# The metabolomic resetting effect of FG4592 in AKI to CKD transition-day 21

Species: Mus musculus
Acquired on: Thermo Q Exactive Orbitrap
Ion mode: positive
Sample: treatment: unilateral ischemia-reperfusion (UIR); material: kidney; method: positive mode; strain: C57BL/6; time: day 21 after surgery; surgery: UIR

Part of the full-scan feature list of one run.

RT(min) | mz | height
1.09 | 223.1 | 2.9e5
1.11 | 205.1 | 3.0e6
1.11 | 183.0 | 2.4e6
1.11 | 142.0 | 2.1e6
1.11 | 155.0 | 1.8e6
1.11 | 132.0 | 1.4e6
1.11 | 126.1 | 1.0e6
1.11 | 115.0 | 8.0e5
1.11 | 180.1 | 4.3e5
1.11 | 163.0 | 3.7e5
1.13 | 151.0 | 3.2e6
1.13 | 160.0 | 1.6e6
1.13 | 224.1 | 4.8e5
1.16 | 219.0 | 3.9e6
1.16 | 111.0 | 3.7e6
1.16 | 308.2 | 5.5e5
1.16 | 170.0 | 4.9e5
1.16 | 137.1 | 4.4e5
1.16 | 160.1 | 4.0e5
1.16 | 99.1 | 4.0e5
1.16 | 161.1 | 3.8e5
1.16 | 99.0 | 3.7e5
1.16 | 98.1 | 3.3e5
1.18 | 127.0 | 3.2e6
1.18 | 142.1 | 2.1e6
1.18 | 162.0 | 1.1e6
1.18 | 185.0 | 1.1e6
1.18 | 139.0 | 7.2e5
1.18 | 248.0 | 6.1e5
1.18 | 138.1 | 5.8e5
1.18 | 168.0 | 4.6e5
1.18 | 88.0 | 3.8e5
1.18 | 184.0 | 3.8e5
1.20 | 258.0 | 4.1e6
1.20 | 94.5 | 4.1e6
1.20 | 174.0 | 3.9e6
1.20 | 111.0 | 3.2e6
1.20 | 91.5 | 3.2e6
1.20 | 240.0 | 3.2e6
1.20 | 170.0 | 3.1e6
1.20 | 235.0 | 3.0e6
1.20 | 201.0 | 3.0e6
1.20 | 103.0 | 2.4e6
1.20 | 186.1 | 2.4e6
1.20 | 217.0 | 2.4e6
1.20 | 133.0 | 2.3e6
1.20 | 81.5 | 2.3e6
1.20 | 98.0 | 2.0e6
1.20 | 209.1 | 2.0e6
1.20 | 121.0 | 1.9e6
1.20 | 287.0 | 1.8e6
1.20 | 424.0 | 1.7e6
1.20 | 85.0 | 1.6e6
1.20 | 103.1 | 1.5e6
1.20 | 235.2 | 1.5e6
1.20 | 281.0 | 1.5e6
1.20 | 400.9 | 1.5e6
1.20 | 347.1 | 1.4e6
1.20 | 170.0 | 1.4e6
1.20 | 147.0 | 1.2e6
1.20 | 197.0 | 1.2e6
1.20 | 365.1 | 1.2e6
1.20 | 83.0 | 1.1e6
1.20 | 104.1 | 1.1e6
1.20 | 147.0 | 1.1e6
1.20 | 103.1 | 1.1e6
1.20 | 162.0 | 1.0e6
1.20 | 142.0 | 1.0e6
1.20 | 183.0 | 9.7e5
1.20 | 401.9 | 9.5e5
1.20 | 92.6 | 9.0e5
1.20 | 289.0 | 8.8e5
1.20 | 328.0 | 8.3e5
1.20 | 288.0 | 8.3e5
1.20 | 94.5 | 8.2e5
1.20 | 304.1 | 8.1e5
1.20 | 202.0 | 8.1e5
1.20 | 193.1 | 7.5e5
1.20 | 116.0 | 7.2e5
1.20 | 126.6 | 7.0e5
1.20 | 214.0 | 6.9e5
1.20 | 114.6 | 6.8e5
1.20 | 111.6 | 6.1e5
1.20 | 183.0 | 6.0e5
1.20 | 164.0 | 6.0e5
1.20 | 88.0 | 5.5e5
1.20 | 237.0 | 4.7e5
1.20 | 388.2 | 4.2e5
1.20 | 191.1 | 3.9e5
1.20 | 111.5 | 3.9e5
1.20 | 115.0 | 3.8e5
1.20 | 349.0 | 2.2e5
1.20 | 139.5 | 2.1e5
1.22 | 186.1 | 1.7e6
1.22 | 88.0 | 1.3e6
1.22 | 136.1 | 8.4e5
1.22 | 298.2 | 8.2e5
1.22 | 149.6 | 6.6e5
1.22 | 139.0 | 5.9e5
1.22 | 273.0 | 5.5e5
1.22 | 168.0 | 5.1e5
1.22 | 150.0 | 5.0e5
1.22 | 231.0 | 4.9e5
1.22 | 98.1 | 4.1e5
1.22 | 186.1 | 3.1e5
1.24 | 235.2 | 2.3e6
1.24 | 183.0 | 1.7e6
1.24 | 101.0 | 1.6e6
1.24 | 104.1 | 1.6e6
1.24 | 127.1 | 1.4e6
1.24 | 209.1 | 1.1e6
1.24 | 221.1 | 3.5e5
1.24 | 182.6 | 2.8e5
1.24 | 185.1 | 2.7e5
1.24 | 97.0 | 2.4e5
1.26 | 145.0 | 3.5e6
1.26 | 314.1 | 2.7e6
1.26 | 128.1 | 1.9e6
1.26 | 215.1 | 1.8e6
1.26 | 161.1 | 1.4e6
1.26 | 215.1 | 1.2e6
1.26 | 123.1 | 1.2e6
1.26 | 199.2 | 8.8e5
1.26 | 163.1 | 6.2e5
1.26 | 166.1 | 6.2e5
1.26 | 127.1 | 5.5e5
1.26 | 136.0 | 5.2e5
1.26 | 107.0 | 4.8e5
1.26 | 215.1 | 4.5e5
1.26 | 93.1 | 4.2e5
1.26 | 429.2 | 3.8e5
1.26 | 99.1 | 3.5e5
1.26 | 158.1 | 3.2e5
1.26 | 110.0 | 2.9e5
1.26 | 139.1 | 2.7e5
1.28 | 129.1 | 3.7e6
1.28 | 325.2 | 3.5e6
1.28 | 115.1 | 3.4e6
1.28 | 84.1 | 2.8e6
1.28 | 205.1 | 2.0e6
1.28 | 137.6 | 1.7e6
1.28 | 148.1 | 1.4e6
1.28 | 126.1 | 9.1e5
1.28 | 136.1 | 6.2e5
1.28 | 170.1 | 6.2e5
1.28 | 145.1 | 5.6e5
1.28 | 138.1 | 4.9e5
1.28 | 201.1 | 4.2e5
1.30 | 258.9 | 3.7e6
1.30 | 122.1 | 3.7e6
1.30 | 159.0 | 3.0e6
1.30 | 155.1 | 2.5e6
1.30 | 178.1 | 2.4e6
1.30 | 331.1 | 1.2e6
1.30 | 185.1 | 8.6e5
1.30 | 170.1 | 7.1e5
1.30 | 249.1 | 5.5e5
1.30 | 353.1 | 4.7e5
1.33 | 343.0 | 3.3e6
1.33 | 193.0 | 1.8e6
1.33 | 223.0 | 1.6e6
1.33 | 359.1 | 1.5e6
1.33 | 163.1 | 1.1e6
1.33 | 156.0 | 8.7e5
1.33 | 495.0 | 6.1e5
1.33 | 291.0 | 4.5e5
1.33 | 209.1 | 4.3e5
1.33 | 193.1 | 3.4e5
1.33 | 375.0 | 3.3e5
1.33 | 353.1 | 3.1e5
1.35 | 362.9 | 1.9e6
1.35 | 200.0 | 1.9e6
1.35 | 766.9 | 1.3e6
1.35 | 138.0 | 7.4e5
1.35 | 498.9 | 7.3e5
1.35 | 352.0 | 6.7e5
1.38 | 239.2 | 4.0e6
1.38 | 100.1 | 3.7e6
1.38 | 276.9 | 3.7e6
1.38 | 206.9 | 3.4e6
1.38 | 216.0 | 3.0e6
1.38 | 237.1 | 2.0e6
1.38 | 212.1 | 1.9e6
1.38 | 157.1 | 1.3e6
1.38 | 188.2 | 1.2e6
1.38 | 344.9 | 9.3e5
1.38 | 232.0 | 9.1e5
1.38 | 84.9 | 7.7e5
1.38 | 368.0 | 7.4e5
1.38 | 179.1 | 6.5e5
1.38 | 255.1 | 6.4e5
1.38 | 632.9 | 3.2e5
1.40 | 170.1 | 3.2e6
1.40 | 90.1 | 3.0e6
1.40 | 243.1 | 2.4e6
1.40 | 130.1 | 1.6e6
1.40 | 208.0 | 1.5e6
1.40 | 258.9 | 9.2e5
1.40 | 279.0 | 7.2e5
1.40 | 180.1 | 6.1e5
